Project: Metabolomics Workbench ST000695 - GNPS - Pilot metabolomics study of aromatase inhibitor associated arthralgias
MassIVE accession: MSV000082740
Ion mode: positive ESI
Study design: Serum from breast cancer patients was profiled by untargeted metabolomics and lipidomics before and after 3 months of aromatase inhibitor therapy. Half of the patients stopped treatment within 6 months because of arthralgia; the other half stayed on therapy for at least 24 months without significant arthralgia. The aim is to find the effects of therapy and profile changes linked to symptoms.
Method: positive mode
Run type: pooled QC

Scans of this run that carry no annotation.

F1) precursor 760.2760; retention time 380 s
- 86.0977;23
- 125.0000;46
- 184.0729;1000
- 185.0763;400
- 186.0778;142
- 497.3434;11
- 758.1321;45

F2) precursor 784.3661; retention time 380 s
- 86.0977;15
- 124.9996;26
- 184.0733;1000
- 185.0762;329
- 186.0772;112
- 782.0565;45

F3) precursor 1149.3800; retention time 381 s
- 184.0728;76
- 758.5673;1000
- 759.5700;131
- 780.5491;28
- 781.5538;29
- 782.5673;476
- 783.5709;58

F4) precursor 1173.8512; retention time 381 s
- 184.0726;162
- 597.4674;19
- 598.4696;15
- 758.5650;799
- 759.5706;249
- 760.5693;31
- 770.5570;17
- 780.5435;126
- 781.5560;44
- 782.5663;1000
- 783.5662;482
- 784.5709;64
- 796.5641;17
- 796.5982;25
- 797.5869;19
- 804.5462;33
- 805.5446;45
- 805.5955;12
- 806.5646;306
- 807.5724;140
- 808.5848;274
- 809.5797;38
- 830.5331;16
- 830.5719;69
- 831.5682;25
- 832.5488;15
- 832.5839;58
- 1173.8425;137

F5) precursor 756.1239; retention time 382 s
- 124.9995;27
- 184.0733;1000
- 185.0766;58
- 496.3470;16
- 733.5659;27
- 734.5497;24
- 737.5908;17
- 754.1116;24

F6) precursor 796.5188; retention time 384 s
- 162.9549;76
- 184.0731;1000
- 613.4688;55
- 737.4503;940
- 758.5722;57
- 782.5730;84
- 783.5655;70
- 784.5793;59

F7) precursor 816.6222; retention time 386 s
- 184.0730;152
- 758.5662;1000
- 808.5782;64
- 816.6123;193

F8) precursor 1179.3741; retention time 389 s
- 184.0724;90
- 758.5676;1000
- 759.5695;133
- 760.5737;11
- 782.5692;363
- 783.5706;77
- 784.5828;410
- 785.5845;57
- 790.5746;10
- 808.5831;349
- 809.5839;54

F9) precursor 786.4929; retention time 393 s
- 86.0974;20
- 124.9998;40
- 184.0730;1000
- 185.0762;481
- 186.0780;196
- 784.0602;100

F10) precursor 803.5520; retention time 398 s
- 184.0730;191
- 185.0755;23
- 478.3329;50
- 502.3405;14
- 528.3436;54
- 601.5212;32
- 603.5267;12
- 675.4361;22
- 744.5851;18
- 745.5789;84
- 758.5770;42
- 763.5104;18
- 766.5670;22
- 773.5825;13
- 782.5487;32
- 782.5864;30
- 784.5860;181
- 785.5878;36
- 786.5444;12
- 786.5955;33
- 787.5574;15
- 792.5877;27
- 793.5928;24
- 796.5101;31
- 796.5648;22
- 796.5995;26
- 797.5885;14
- 803.5562;1000

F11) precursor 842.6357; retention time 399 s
- 184.0734;108
- 784.5825;1000
- 842.6354;155

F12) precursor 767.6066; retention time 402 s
- 125.0000;20
- 184.0739;1000
- 185.0767;163
- 526.3276;19
- 527.3325;30
- 625.5171;35
- 626.5206;541
- 734.5663;47
- 765.1034;41

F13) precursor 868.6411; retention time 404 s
- 184.0723;108
- 810.5997;1000
- 868.6495;185

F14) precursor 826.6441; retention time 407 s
- 184.0736;153
- 768.5839;1000
- 826.6371;369

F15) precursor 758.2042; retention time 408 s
- 86.0976;11
- 124.9998;20
- 184.0735;1000
- 185.0765;56
- 740.6121;16
- 756.1541;18

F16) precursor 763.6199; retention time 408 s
- 125.0001;22
- 184.0733;1000
- 185.0762;420
- 186.0777;301
- 187.0800;38
- 761.1403;55

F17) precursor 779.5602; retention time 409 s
- 86.0990;6
- 184.0730;62
- 185.0741;6
- 478.3278;71
- 479.3350;5
- 504.3419;82
- 505.3318;8
- 577.5207;31
- 596.5351;32
- 636.5318;9
- 638.4143;6
- 638.5222;6
- 638.5461;18
- 651.4383;47
- 666.2761;12
- 720.5253;69
- 739.4459;23
- 739.4771;6
- 740.4510;6
- 758.5759;6
- 760.5793;193
- 761.5593;6
- 761.5867;25
- 762.6044;6
- 763.5952;11
- 768.6065;7
- 777.0477;6
- 779.5566;1000

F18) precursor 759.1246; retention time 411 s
- 86.0970;15
- 124.9992;26
- 184.0730;1000
- 185.0759;107
- 186.0770;12
- 757.1260;12

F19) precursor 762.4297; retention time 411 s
- 86.0975;16
- 124.9997;33
- 184.0728;1000
- 185.0761;430
- 186.0774;178
- 385.2723;15
- 760.1384;67

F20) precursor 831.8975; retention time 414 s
- 184.0731;485
- 185.0763;43
- 649.5090;15
- 773.5081;20
- 773.6016;14
- 786.5912;17
- 810.5970;1000
- 811.5984;932
- 812.6016;131
- 813.6088;10

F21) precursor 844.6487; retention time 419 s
- 184.0735;114
- 786.6008;1000
- 844.6488;171

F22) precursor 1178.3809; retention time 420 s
- 184.0738;136
- 748.5876;23
- 749.5018;16
- 749.5936;26
- 758.5540;35
- 759.5706;30
- 760.5840;534
- 761.5651;17
- 761.6003;41
- 775.5845;10
- 782.5582;33
- 782.5996;25
- 783.5666;57
- 783.6337;35
- 784.5788;40
- 784.6042;42
- 784.6726;10
- 786.5951;1000
- 787.6059;262
- 788.6002;33
- 800.6199;13
- 808.5844;54
- 808.6049;17
- 809.5814;11
- 809.6089;17
- 810.5965;583
- 811.6047;141
- 1178.3855;34

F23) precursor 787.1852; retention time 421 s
- 86.0980;36
- 125.0004;73
- 184.0729;1000
- 184.9607;10
- 185.0759;192
- 524.3695;23
- 525.3727;11
- 784.0678;31
- 785.0725;59
- 785.6597;11

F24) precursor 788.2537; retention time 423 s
- 86.0975;18
- 124.9997;38
- 184.0730;1000
- 185.0762;304
- 186.0773;80
- 785.0744;14
- 786.0748;38

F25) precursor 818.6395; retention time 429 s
- 184.0736;1000
- 550.3298;42
- 759.5352;80
- 760.5836;626

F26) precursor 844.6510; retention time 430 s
- 184.0736;117
- 786.5985;1000
- 844.6472;188

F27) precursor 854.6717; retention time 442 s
- 184.0730;115
- 796.6177;1000
- 854.6651;152

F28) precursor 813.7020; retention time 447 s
- 124.9998;28
- 184.0732;1000
- 185.0763;317
- 186.0775;92
- 795.6582;62
- 811.0502;41

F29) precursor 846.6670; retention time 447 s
- 184.0733;121
- 788.6133;1000
- 846.6544;236

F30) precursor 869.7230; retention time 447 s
- 184.0732;176
- 810.6002;10
- 811.5964;44
- 811.6653;1000
- 869.7157;121

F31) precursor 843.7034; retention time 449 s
- 184.0726;162
- 785.6480;1000
- 843.6989;138

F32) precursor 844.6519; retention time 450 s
- 184.0729;121
- 369.3507;13
- 785.5433;35
- 785.6522;18
- 786.6016;1000

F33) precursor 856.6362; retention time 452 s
- 184.0740;119
- 796.6349;25
- 797.5162;6
- 797.6333;12
- 798.6308;328
- 856.6403;1000

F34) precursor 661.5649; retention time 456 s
- 59.0626;25
- 93.0691;14
- 145.1061;18
- 176.1484;10
- 189.1635;15
- 195.0316;41
- 205.1980;21
- 262.2560;24
- 272.2563;18
- 289.2404;19
- 289.2548;19
- 311.2583;39
- 312.2715;45
- 316.2772;13
- 337.2690;43
- 337.2810;117
- 338.2800;206
- 339.2867;133
- 340.2890;156
- 361.2775;131
- 362.2779;23
- 363.2932;120
- 364.2986;89
- 462.3441;16
- 626.5202;868
- 643.5697;47
- 644.5238;692
- 661.5631;1000

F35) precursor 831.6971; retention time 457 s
- 184.0730;293
- 773.6489;781
- 831.6909;1000

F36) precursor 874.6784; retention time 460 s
- 184.0732;123
- 399.2390;9
- 441.2828;27
- 467.3699;10
- 557.3787;5
- 815.6293;21
- 816.6373;187
- 871.8582;6
- 874.6673;1000

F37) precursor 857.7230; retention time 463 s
- 116.9683;39
- 184.0734;171
- 195.0359;696
- 799.6649;1000

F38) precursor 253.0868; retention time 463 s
- 59.0635;380
- 88.9384;30
- 114.9526;35
- 116.9682;718
- 134.9801;47
- 152.9888;38
- 195.0363;1000

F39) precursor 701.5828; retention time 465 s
- 59.0626;160
- 184.0715;67
- 683.4952;15
- 685.4235;46
- 701.5757;1000

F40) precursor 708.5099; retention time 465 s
- 439.1936;42
- 495.2688;184
- 551.3306;251
- 607.3893;437
- 651.2011;29
- 663.4512;762
- 667.2333;231
- 691.4494;24
- 706.2311;10
- 708.5076;1000

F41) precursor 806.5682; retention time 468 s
- 184.0724;131
- 385.2652;5
- 386.2804;14
- 387.2831;8
- 389.3022;6
- 420.3184;6
- 421.3214;8
- 604.6086;7
- 623.4908;8
- 665.5833;21
- 747.4732;9
- 748.6176;327
- 750.5367;17
- 777.1047;12
- 777.1357;6
- 806.5632;1000

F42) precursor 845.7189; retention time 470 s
- 184.0736;189
- 787.5906;16
- 787.6673;1000
- 845.7182;139

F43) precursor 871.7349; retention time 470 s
- 184.0730;155
- 813.6808;1000
- 871.7330;135

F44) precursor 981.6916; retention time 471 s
- 184.0732;125
- 787.5965;13
- 787.6660;1000
- 981.6918;197

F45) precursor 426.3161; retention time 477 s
- 101.0601;79
- 101.0694;16
- 104.1103;16
- 124.9975;9
- 162.9457;127
- 166.0643;10
- 222.0226;42
- 240.0277;25
- 262.2547;59
- 264.2588;20
- 264.2696;59
- 307.2036;21
- 404.3083;24
- 409.2730;190
- 409.3668;25
- 417.3118;151
- 426.3199;1000

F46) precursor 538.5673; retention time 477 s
- 59.0618;292
- 264.2772;46
- 283.2664;128
- 359.3762;36
- 521.4902;130
- 521.5120;97
- 538.5670;1000

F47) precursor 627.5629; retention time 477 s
- 59.0628;289
- 195.0358;17
- 592.5201;173
- 627.5635;1000

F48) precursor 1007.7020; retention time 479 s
- 184.0732;125
- 813.6838;1000
- 1007.7132;202

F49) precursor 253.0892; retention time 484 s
- 59.0633;401
- 88.9373;23
- 114.9521;18
- 116.9683;634
- 134.9789;52
- 152.9899;27
- 195.0364;1000
- 253.0889;108

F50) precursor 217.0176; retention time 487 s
- 55.0581;30
- 83.0502;27
- 98.9619;10
- 98.9721;7
- 98.9800;11
- 101.0570;13
- 111.0472;67
- 113.0598;16
- 115.9647;21
- 116.9494;5
- 133.9764;32
- 155.0729;141
- 157.0188;29
- 157.9683;8
- 173.0809;138
- 175.9831;86
- 217.0211;1000

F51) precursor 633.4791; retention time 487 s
- 59.0637;24
- 575.4944;38
- 615.5839;52
- 615.6066;65
- 633.4778;1000
